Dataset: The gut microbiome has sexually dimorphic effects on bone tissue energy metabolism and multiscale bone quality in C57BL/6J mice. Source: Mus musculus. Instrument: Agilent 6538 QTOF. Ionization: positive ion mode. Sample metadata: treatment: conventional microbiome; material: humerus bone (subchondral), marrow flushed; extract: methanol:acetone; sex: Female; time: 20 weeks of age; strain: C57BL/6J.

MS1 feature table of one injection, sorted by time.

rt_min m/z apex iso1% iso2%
0.09 315.187 7.9e2 - -
0.11 150.933 8.5e2 - -
0.19 164.139 5.0e3 - -
0.19 289.155 4.7e3 - -
0.19 151.126 4.4e3 - -
0.19 692.827 1.9e3 - -
0.19 164.925 1.7e3 - -
0.19 104.012 1.4e3 - -
0.19 310.303 1.4e3 - -
0.21 176.141 4.9e3 - -
0.21 135.102 3.9e3 - -
0.21 447.894 1.5e3 - -
0.23 133.924 7.4e3 - -
0.23 118.907 5.9e3 - -
0.23 152.115 4.5e3 - -
0.23 130.155 4.3e3 - -
0.23 123.154 4.0e3 - -
0.23 254.244 2.6e3 - -
0.23 213.144 2.2e3 - -
0.23 369.252 1.6e3 - -
0.25 362.917 9.9e3 - -
0.25 217.103 9.2e3 - -
0.25 634.865 7.8e3 - -
0.25 216.918 6.5e3 - -
0.25 120.903 2.5e3 - -
0.25 259.108 1.7e3 - -
0.25 122.183 1.2e3 - -
0.28 121.086 8.3e3 - -
0.28 103.127 4.4e3 - -
0.28 100.953 3.9e3 - -
0.28 227.158 2.8e3 - -
0.28 624.837 1.9e3 - -
0.30 298.965 4.4e3 - -
0.30 198.125 4.1e3 - -
0.30 147.087 2.7e3 - -
0.30 133.956 2.4e3 - -
0.30 1042.787 2.0e3 - -
0.30 515.882 1.7e3 - -
0.30 227.021 1.6e3 - -
0.32 369.258 1.9e3 - -
